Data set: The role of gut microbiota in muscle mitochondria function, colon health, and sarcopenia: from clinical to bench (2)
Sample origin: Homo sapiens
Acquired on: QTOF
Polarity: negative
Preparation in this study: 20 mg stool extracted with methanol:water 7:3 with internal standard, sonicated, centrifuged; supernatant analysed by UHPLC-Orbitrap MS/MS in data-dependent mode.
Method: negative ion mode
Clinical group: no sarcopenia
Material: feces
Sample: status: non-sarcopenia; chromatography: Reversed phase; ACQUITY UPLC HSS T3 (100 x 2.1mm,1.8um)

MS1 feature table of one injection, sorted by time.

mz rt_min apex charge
155.977 0.42 2.6e2 -
447.916 0.44 2.6e2 -
299.907 0.59 3.3e2 -
162.939 0.69 1.1e3 -
130.943 0.69 5.4e2 -
318.051 0.69 5.1e2 -
381.005 0.69 5.8e2 -
246.049 0.69 4.6e2 -
478.981 0.70 8.5e2 -
207.967 0.70 5.7e2 -
453.895 0.70 5.2e2 -
134.944 0.70 3.8e2 -
548.898 0.71 1.1e3 -
238.993 0.71 1.0e3 -
354.943 0.71 8.7e2 -
532.924 0.71 8.6e2 -
452.918 0.71 8.1e2 -
227.101 0.71 7.5e2 -
398.977 0.71 7.0e2 -
550.897 0.71 5.0e2 -
436.945 0.71 4.6e2 -
210.962 0.72 4.8e2 -
98.957 0.73 1.1e3 -
267.962 0.73 5.4e2 -
981.016 0.73 4.6e2 -
154.062 0.73 7.4e2 -
236.077 0.73 5.0e2 -
169.987 0.73 4.5e2 -
193.035 0.74 1.2e3 -
132.947 0.74 9.7e2 -
276.936 0.74 9.6e2 -
266.088 0.74 8.0e2 -
175.072 0.74 6.0e2 -
253.056 0.74 4.6e2 -
115.004 0.74 4.5e2 -
151.061 0.74 4.0e2 -
340.124 0.74 3.7e2 -
228.036 0.75 1.0e3 -
237.061 0.75 9.0e2 -
227.023 0.75 8.8e2 -
176.980 0.75 8.7e2 -
80.965 0.75 7.5e2 -
247.067 0.75 7.1e2 -
178.072 0.75 7.1e2 -
319.932 0.75 6.2e2 -
181.072 0.75 5.6e2 -
374.914 0.75 4.3e2 -
219.098 0.75 4.0e2 -
145.063 0.76 9.6e2 -
196.029 0.76 8.8e2 -
168.028 0.76 7.6e2 -
216.029 0.76 6.6e2 -
170.044 0.76 6.0e2 -
266.003 0.76 4.4e2 -
273.156 0.76 4.2e2 -
209.066 0.76 4.1e2 -
186.017 0.77 1.1e3 -
259.032 0.77 6.6e2 -
379.954 0.77 6.0e2 -
398.978 0.77 4.7e2 -
272.065 0.77 4.5e2 -
314.979 0.77 3.6e2 -
283.977 0.77 3.1e2 -
496.954 0.78 4.9e2 -
381.047 0.78 3.9e2 -
436.035 0.78 1.2e3 -
434.947 0.78 1.1e3 -
452.919 0.78 1.0e3 -
354.942 0.78 1.0e3 -
647.965 0.78 1.0e3 -
534.011 0.78 9.3e2 -
454.011 0.78 8.9e2 -
238.994 0.78 7.2e2 -
550.896 0.78 6.7e2 -
285.085 0.78 5.3e2 -
294.014 0.78 4.8e2 -
478.980 0.78 3.6e2 -
284.075 0.79 1.0e3 -
551.079 0.79 9.6e2 -
212.033 0.79 8.3e2 -
398.025 0.79 7.3e2 -
453.103 0.80 1.0e3 -
223.138 0.80 6.6e2 -
183.126 0.80 6.1e2 -
167.083 0.80 5.7e2 -
138.056 0.80 5.0e2 -
399.116 0.81 1.2e3 -
71.015 0.81 1.1e3 -
100.041 0.81 9.0e2 -
204.083 0.81 8.1e2 -
112.052 0.81 7.6e2 -
274.140 0.81 6.3e2 -
311.099 0.81 5.9e2 -
394.172 0.81 4.2e2 -
183.078 0.82 1.0e3 -
203.104 0.82 1.0e3 -
220.082 0.82 8.5e2 -
143.036 0.82 7.5e2 -
139.050 0.82 7.1e2 -
124.041 0.82 7.0e2 -
257.150 0.82 6.7e2 -
236.114 0.82 6.5e2 -
198.078 0.82 6.5e2 -
341.108 0.82 6.5e2 -
201.088 0.82 6.3e2 -
171.077 0.82 6.3e2 -
149.046 0.82 5.9e2 -
126.057 0.82 5.5e2 -
288.112 0.82 5.2e2 -
304.103 0.82 5.1e2 -
339.148 0.82 5.0e2 -
295.105 0.82 4.9e2 -
200.094 0.82 4.5e2 -
322.112 0.82 3.6e2 -
378.917 0.82 3.1e2 -
166.051 0.82 2.8e2 -
170.093 0.83 7.5e2 -
108.046 0.83 7.3e2 -
253.092 0.83 7.2e2 -
300.989 0.83 7.2e2 -
230.114 0.83 6.9e2 -
188.093 0.83 6.3e2 -
173.060 0.83 6.3e2 -
138.068 0.83 6.2e2 -
383.118 0.83 6.1e2 -
168.032 0.83 6.0e2 -
213.087 0.83 5.7e2 -
270.100 0.83 5.4e2 -
299.135 0.83 5.3e2 -
156.031 0.83 5.2e2 -
185.093 0.83 5.0e2 -
372.081 0.83 4.5e2 -
456.170 0.83 4.1e2 -
378.140 0.83 3.9e2 -
218.104 0.83 3.8e2 -
155.036 0.83 3.2e2 -
154.051 0.83 3.2e2 -
246.062 0.83 1.1e3 -
339.092 0.83 9.5e2 -
365.069 0.83 8.5e2 -
508.212 0.83 8.2e2 -
281.087 0.83 8.1e2 -
112.041 0.83 7.2e2 -
114.019 0.83 6.4e2 -
93.046 0.83 6.4e2 -
137.035 0.83 6.3e2 -
289.095 0.83 6.3e2 -
223.082 0.83 6.1e2 -
181.017 0.83 5.2e2 -
279.071 0.83 5.2e2 -
236.077 0.83 5.1e2 -
182.047 0.83 4.7e2 -
276.108 0.83 4.2e2 -
447.169 0.83 4.0e2 -
264.108 0.83 3.4e2 -
196.068 0.83 3.3e2 -
228.098 0.84 1.2e3 -
470.150 0.84 1.1e3 -
176.056 0.84 1.1e3 -
356.146 0.84 1.1e3 -
85.030 0.84 1.1e3 -
248.076 0.84 1.0e3 -
193.072 0.84 1.0e3 -
94.030 0.84 1.0e3 -
247.045 0.84 1.0e3 -
207.051 0.84 9.5e2 -
293.087 0.84 9.1e2 -
190.070 0.84 9.0e2 -
601.161 0.84 8.7e2 -
275.124 0.84 8.4e2 -
305.134 0.84 8.4e2 -
243.060 0.84 8.0e2 -
237.060 0.84 7.8e2 -
235.081 0.84 7.6e2 -
193.035 0.84 7.5e2 -
277.055 0.84 7.3e2 -
163.061 0.84 7.2e2 -
335.061 0.84 7.1e2 -
186.052 0.84 7.1e2 -
289.055 0.84 7.1e2 -
302.133 0.84 6.9e2 -
309.082 0.84 6.9e2 -
205.036 0.84 6.6e2 -
267.071 0.84 6.5e2 -
226.075 0.84 6.2e2 -
359.154 0.84 6.2e2 -
250.092 0.84 6.1e2 -
265.091 0.84 6.0e2 -
115.041 0.84 5.8e2 -
436.151 0.84 5.6e2 -
127.040 0.84 5.4e2 -
235.045 0.84 5.4e2 -
206.048 0.84 5.2e2 -
307.099 0.84 4.9e2 -
405.150 0.84 4.8e2 -
361.075 0.84 4.7e2 -
132.067 0.84 4.7e2 -
234.098 0.84 4.7e2 -
243.096 0.84 4.7e2 -
242.113 0.84 4.6e2 -
419.123 0.84 4.4e2 -
347.106 0.84 4.3e2 -
415.143 0.84 4.2e2 -
346.116 0.84 3.8e2 -
335.099 0.84 3.4e2 -
468.171 0.84 3.3e2 -
357.140 0.84 3.0e2 -
421.143 0.84 2.7e2 -
216.052 0.85 1.2e3 -
187.071 0.85 1.1e3 -
160.062 0.85 1.1e3 -
263.076 0.85 1.1e3 -
205.072 0.85 1.0e3 -
359.075 0.85 1.0e3 -
185.046 0.85 1.0e3 -
242.069 0.85 1.0e3 -
245.072 0.85 9.9e2 -
167.022 0.85 9.8e2 -
125.060 0.85 9.6e2 -
321.082 0.85 9.2e2 -
159.030 0.85 9.2e2 -
261.062 0.85 8.7e2 -
286.096 0.85 8.3e2 -
134.047 0.85 8.2e2 -
110.036 0.85 7.9e2 -
270.063 0.85 7.7e2 -
305.051 0.85 7.7e2 -
508.174 0.85 7.5e2 -
276.073 0.85 7.3e2 -
241.082 0.85 7.1e2 -
258.064 0.85 6.9e2 -
303.073 0.85 6.9e2 -
209.012 0.85 6.9e2 -
288.073 0.85 6.8e2 -
278.088 0.85 6.8e2 -
228.054 0.85 6.8e2 -
291.072 0.85 6.6e2 -
319.064 0.85 6.5e2 -
277.093 0.85 6.2e2 -
303.119 0.85 6.0e2 -
337.077 0.85 5.9e2 -
313.140 0.85 5.8e2 -
196.029 0.85 5.7e2 -
197.056 0.85 5.7e2 -
211.028 0.85 5.6e2 -
360.134 0.85 5.5e2 -
361.115 0.85 5.4e2 -
103.040 0.85 5.2e2 -
346.161 0.85 5.1e2 -
110.985 0.85 4.9e2 -
302.089 0.85 4.7e2 -
204.051 0.85 4.6e2 -
210.082 0.85 4.6e2 -
327.084 0.85 4.6e2 -
292.049 0.85 4.6e2 -
299.087 0.85 4.5e2 -
197.093 0.85 4.5e2 -
197.013 0.85 4.3e2 -
157.015 0.85 4.2e2 -
404.123 0.85 3.9e2 -
396.107 0.85 3.8e2 -
136.040 0.85 3.6e2 -
247.082 0.85 3.5e2 -
111.045 0.85 3.3e2 -
183.033 0.85 3.2e2 -
262.039 0.85 3.1e2 -
351.092 0.85 3.0e2 -
512.161 0.85 2.8e2 -
100.077 0.86 1.1e3 -
80.966 0.86 1.1e3 -
271.085 0.86 1.0e3 -
187.068 0.86 8.2e2 -
155.010 0.86 8.0e2 -
135.013 0.86 7.4e2 -
227.024 0.86 7.1e2 -
117.020 0.86 6.8e2 -
314.073 0.86 5.4e2 -
105.020 0.86 5.3e2 -
97.030 0.86 5.0e2 -
437.091 0.86 4.4e2 -
171.031 0.86 4.4e2 -
293.049 0.86 3.9e2 -
359.102 0.86 3.8e2 -
99.046 0.86 3.7e2 -
399.150 0.86 3.6e2 -
109.030 0.86 3.3e2 -
386.094 0.87 1.2e3 -
199.062 0.87 1.1e3 -
148.043 0.87 8.1e2 -
135.031 0.87 7.8e2 -
423.125 0.87 6.8e2 -
349.077 0.87 5.8e2 -
368.082 0.87 4.7e2 -
190.018 0.87 4.3e2 -
269.043 0.87 4.2e2 -
285.108 0.87 3.2e2 -
142.051 0.88 5.1e2 -
259.021 0.88 3.4e2 -
955.967 0.88 2.3e2 -
180.067 0.88 1.1e3 -
221.024 0.88 5.5e2 -
218.945 0.88 4.9e2 -
210.043 0.88 4.1e2 -
219.977 0.89 7.7e2 -
173.013 0.89 6.2e2 -
291.988 0.89 5.4e2 -
311.087 0.89 5.1e2 -
384.934 0.89 2.7e2 -
288.068 0.90 4.7e2 -
204.000 0.90 3.0e2 -
287.051 0.92 9.2e2 -
139.005 0.92 4.6e2 -
162.940 0.92 3.5e2 -
303.023 0.92 3.2e2 -
194.931 0.93 3.9e2 -
372.069 0.93 2.9e2 -
300.046 0.93 2.9e2 -
122.025 0.94 7.1e2 -
259.021 0.94 3.0e2 -
177.077 0.94 2.6e2 -
78.035 0.95 4.8e2 -
280.013 0.95 2.5e2 -
82.954 0.96 3.9e2 -
199.061 0.97 5.2e2 -
238.072 0.97 3.4e2 -
269.922 0.98 3.1e2 -
130.944 0.99 4.6e2 -
294.976 1.01 3.4e2 -
159.019 1.01 3.1e2 -
260.002 1.02 2.9e2 -
197.007 1.02 2.9e2 -
160.062 1.03 2.6e2 -
142.051 1.03 3.4e2 -
119.037 1.05 3.1e2 -
205.071 1.05 3.0e2 -
194.928 1.07 3.4e2 -
93.046 1.08 1.0e3 -
137.036 1.08 9.2e2 -
141.868 1.08 1.1e3 -
255.821 1.08 9.2e2 -
384.934 1.08 3.4e2 -
221.844 1.09 1.2e3 -
257.819 1.09 1.0e3 -
164.836 1.09 9.4e2 -
125.874 1.09 6.2e2 -
983.989 1.10 2.6e2 -
187.108 1.11 8.5e2 -
244.130 1.11 4.2e2 -
356.146 1.12 1.0e3 -
350.119 1.12 8.7e2 -
305.087 1.12 8.6e2 -
275.124 1.12 8.0e2 -
244.082 1.12 7.9e2 -
286.097 1.12 6.8e2 -
217.119 1.12 6.3e2 -
189.041 1.12 5.4e2 -
359.074 1.12 4.8e2 -
199.062 1.12 4.6e2 -
201.037 1.12 4.5e2 -
232.083 1.12 4.4e2 -
370.098 1.12 4.3e2 -
299.135 1.12 3.0e2 -
359.153 1.12 2.9e2 -
187.072 1.13 1.2e3 -
368.083 1.13 1.1e3 -
289.141 1.13 1.1e3 -
174.077 1.13 1.0e3 -
170.045 1.13 9.3e2 -
258.103 1.13 8.4e2 -
143.046 1.13 8.0e2 -
233.067 1.13 7.3e2 -
82.954 1.13 7.2e2 -
313.140 1.13 6.9e2 -
396.106 1.13 6.6e2 -
160.044 1.13 6.3e2 -
470.151 1.13 6.1e2 -
87.010 1.13 6.0e2 -
287.077 1.13 5.5e2 -
217.072 1.13 5.3e2 -
218.066 1.13 4.8e2 -
160.062 1.13 4.8e2 -
219.051 1.13 4.7e2 -
300.119 1.13 4.6e2 -
163.061 1.13 4.5e2 -
231.051 1.13 4.5e2 -
257.068 1.13 4.4e2 -
133.051 1.13 4.3e2 -
215.056 1.13 4.2e2 -
308.098 1.13 4.1e2 -
360.131 1.13 4.1e2 -
163.040 1.13 3.5e2 -
191.056 1.13 1.0e3 -
100.077 1.13 9.5e2 -
292.103 1.13 7.3e2 -
272.079 1.13 5.6e2 -
205.071 1.13 5.4e2 -
245.067 1.13 4.8e2 -
271.084 1.13 4.2e2 -
288.072 1.13 4.0e2 -
242.069 1.13 3.7e2 -
